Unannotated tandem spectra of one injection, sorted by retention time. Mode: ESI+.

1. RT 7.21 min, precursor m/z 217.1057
217.103  100
215.122  14
177.990  13
177.012  12
119.000  12
124.994  11
158.995  11
174.989  11
146.042  10
168.080  9
176.089  8
184.958  7
193.003  7

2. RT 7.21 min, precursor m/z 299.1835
299.183  100
184.998  18
177.157  14
239.234  13
148.072  13
257.245  13
262.958  13
187.039  11
214.906  11
182.038  11
157.096  11
236.949  11
84.958  10
268.043  10
281.071  10
276.886  9
254.933  9
275.256  9
283.264  9
284.270  8
276.952  7
297.139  7

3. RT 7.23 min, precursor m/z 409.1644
409.162  100
367.042  9
359.652  7
192.990  7
145.932  7
369.961  7
351.818  6
144.074  6
201.941  6
233.941  6
214.889  6
316.998  6
248.959  6
178.022  6
271.082  6
133.107  5
133.963  5
250.891  5
184.074  5
264.273  5
199.899  5
321.974  5

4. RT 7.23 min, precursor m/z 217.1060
217.103  100
193.003  13
207.024  12
154.047  10
197.100  10
124.119  9
156.884  9
177.012  8
163.139  8
158.962  7

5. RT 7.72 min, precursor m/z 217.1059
217.105  100
142.084  13
204.947  12
193.095  11
194.966  11
128.986  10
186.101  10
134.941  9
138.944  9
128.947  9
148.111  8
176.972  8
168.922  8
157.096  7
186.947  7
177.006  6
185.058  5

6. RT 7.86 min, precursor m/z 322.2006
322.197  100
154.081  20
276.945  16
251.080  15
177.046  14
200.149  14
200.952  13
243.041  13
285.274  13
197.042  13
286.981  12
256.951  12
283.287  11
276.267  11
317.101  11
191.098  11
234.864  11
287.035  11
299.088  11
209.116  10
301.146  10
136.897  10

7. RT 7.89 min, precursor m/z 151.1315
135.104  100
134.096  29
151.131  25
136.108  18
120.081  11
132.005  4

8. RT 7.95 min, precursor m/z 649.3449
649.339  100
487.288  20
488.289  6
489.305  5
583.086  4
252.132  4
261.145  4
147.028  3
466.920  3
131.003  3
588.278  3
489.280  3
400.915  3
431.061  3
512.143  3
564.348  3
461.094  3
589.307  3
555.640  3
239.948  3
135.006  3
245.053  3

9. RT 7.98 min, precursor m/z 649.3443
649.340  100
487.288  34
488.291  8
421.140  4
434.962  3
115.094  3
524.991  3
291.914  3
646.834  3
581.089  3
259.074  3
323.902  3
264.937  3
437.190  3
489.295  3
123.017  3
285.237  3
439.156  3
303.187  3
347.105  3
382.954  2
426.076  2

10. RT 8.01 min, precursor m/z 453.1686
453.167  100
341.240  14
378.868  10
300.949  10
342.233  9
396.900  9
194.091  9
430.879  8
143.004  8
161.899  8
247.971  8
220.098  8
332.018  7
223.129  7
361.020  7
378.059  7
172.116  7
353.889  7
296.889  7
307.147  7
300.045  6
432.119  6

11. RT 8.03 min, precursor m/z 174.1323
174.132  100
132.006  18
122.074  13
154.079  13
97.992  12
150.079  11
134.955  10
158.117  10
118.070  9
153.051  9
143.063  8
130.964  8
132.080  7
158.057  7
160.088  6
157.093  4

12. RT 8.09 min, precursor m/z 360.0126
98.991  100
315.890  82
199.887  81
348.664  81
320.897  77
337.670  75
315.225  74
337.985  72
293.940  70
296.094  67
263.998  66
181.923  65
315.186  63
317.895  61
285.153  60
292.087  60
298.978  58
306.966  58
341.242  57
216.069  53
296.193  51
299.071  51

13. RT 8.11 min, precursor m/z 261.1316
261.130  100
259.281  27
259.175  15
258.279  13
226.944  12
164.936  12
227.905  11
203.140  10
204.147  10
192.995  10
101.948  9
130.023  9
134.978  9
176.993  9
234.118  9
220.943  9
207.895  9
175.063  8
167.052  8
237.090  8
131.932  7
136.074  7

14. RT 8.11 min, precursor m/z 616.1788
616.176  100
557.161  68
558.166  15
558.463  11
324.285  11
502.010  11
150.126  10
285.119  10
572.466  10
509.112  10
559.162  10
432.939  9
498.157  9
285.002  9
491.957  9
481.141  8
555.161  8
303.153  8
556.164  8
559.644  8
310.883  8
318.097  8

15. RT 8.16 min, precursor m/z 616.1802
616.176  100
557.164  66
558.164  27
498.148  12
614.177  9
559.168  8
555.169  5

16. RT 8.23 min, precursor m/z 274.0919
139.135  100
140.142  45
274.090  29
96.081  24
172.115  22
138.126  14
160.110  10
176.983  9
110.096  7
121.089  7
173.120  7
215.169  7
264.002  7
162.127  7
244.072  6
163.129  6
234.021  6
137.074  6
98.980  6
133.953  6
204.970  6
111.101  6

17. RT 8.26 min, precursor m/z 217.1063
217.105  100
149.093  12
140.962  11
158.095  11
129.926  11
101.944  10
211.011  10
160.068  9
97.992  9
147.093  8
202.091  8
146.965  8
133.098  7
186.126  7
189.004  7
215.262  6

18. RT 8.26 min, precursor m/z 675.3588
675.360  100
616.169  36
513.298  28
514.301  14
617.176  12
624.471  11
591.313  10
185.042  9
422.137  9
571.015  9
595.997  9
321.100  9
615.185  9
525.803  9
564.896  9
534.118  9
582.217  9
599.857  8
656.160  8
383.082  8
401.433  8
564.840  8

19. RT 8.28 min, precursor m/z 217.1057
217.103  100
195.135  12
177.009  12
199.190  12
159.085  11
125.984  9
146.994  9
198.966  9
215.255  8
140.950  8
133.932  8
211.058  5

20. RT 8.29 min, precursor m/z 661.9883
659.982  100
617.179  51
618.184  26
661.980  18
606.068  18
619.159  17
429.369  15
466.885  15
211.092  14
609.198  14
604.824  13
376.956  12
504.577  12
133.981  12
603.019  12
592.902  12
616.186  12
468.538  11
472.942  11
583.673  11
473.661  11
525.178  11

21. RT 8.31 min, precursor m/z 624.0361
622.029  100
540.003  14
393.970  6
455.982  5
475.992  4
413.978  4
558.014  4

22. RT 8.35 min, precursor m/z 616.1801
616.175  100
557.161  55
558.165  24
555.163  14
498.150  13
614.182  9
559.150  6
556.158  4
559.179  4
497.153  4
540.919  4
337.104  3
551.917  3
270.934  3
391.062  3
505.168  3
557.880  3
548.015  3
387.963  3
486.152  3
556.396  3
558.646  2

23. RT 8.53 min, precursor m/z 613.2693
557.164  100
558.167  44
498.135  22
555.170  19
496.160  13
544.143  13
365.134  10
399.948  10
246.929  9
409.835  9
518.912  9
469.245  9
565.176  9
311.031  9
487.948  9
548.854  8
488.925  8
531.932  8
556.396  8
417.912  8
495.504  8
532.028  8

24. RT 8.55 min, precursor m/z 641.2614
476.180  100
393.976  69
614.692  67
304.124  66
476.233  64
324.942  62
236.839  59
522.004  59
285.136  57
517.195  56
337.268  55
341.143  54
597.082  54
617.983  54
178.046  53
270.918  52
345.106  52
582.006  52
597.116  52
613.228  52
313.126  51
477.198  51

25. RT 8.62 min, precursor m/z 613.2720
557.161  100
558.163  32
567.999  17
555.161  16
524.859  14
110.023  14
355.982  13
537.066  13
576.951  13
156.137  12
323.004  12
542.133  12
548.821  12
250.082  11
449.096  11
258.114  11
343.399  11
347.201  11
481.206  11
287.230  11
332.352  11
507.227  10

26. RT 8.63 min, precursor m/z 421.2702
421.266  100
350.233  18
285.906  7
335.141  7
337.074  7
237.145  6
226.917  5
239.024  5
351.240  5
149.023  5
279.994  5
401.198  5
95.088  5
364.203  5
325.293  5
382.148  5
419.186  4
172.110  4
300.031  4
166.987  4
336.212  4
367.996  4

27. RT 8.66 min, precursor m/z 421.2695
421.268  100
350.230  7
154.085  7
207.141  5
397.928  5
158.909  5
178.923  5
318.165  5
220.949  5
149.018  4
225.121  4
343.230  4
400.091  4
411.197  4
155.079  4
166.985  4
196.924  4
209.042  4
167.996  4
276.194  4
289.149  4
382.670  4

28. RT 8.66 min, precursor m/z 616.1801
616.174  100
557.163  63
614.178  20
531.619  14
270.109  13
539.176  12
304.207  11
216.971  11
311.087  11
556.172  11
232.139  10
211.923  9
338.146  9
555.168  9
561.345  9
575.002  9
256.193  9
499.160  9
543.143  9
558.161  9
602.155  9
432.008  9

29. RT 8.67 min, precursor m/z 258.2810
258.277  100
256.259  64
219.190  48
223.129  46
135.050  44
166.962  44
217.088  39
255.235  38
237.134  38
167.029  37
228.123  36
222.965  35
172.118  35
219.028  34
195.923  33
169.984  32
194.994  32
236.217  32
209.191  31
236.046  31
219.119  29
230.010  29

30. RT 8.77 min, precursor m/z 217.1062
217.105  100
97.990  12
101.948  10
169.924  10
162.000  9
147.995  8
163.076  7
164.153  6

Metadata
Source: Streptococcus mutans
Acquired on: maXis
Material: biofilm extract
Title: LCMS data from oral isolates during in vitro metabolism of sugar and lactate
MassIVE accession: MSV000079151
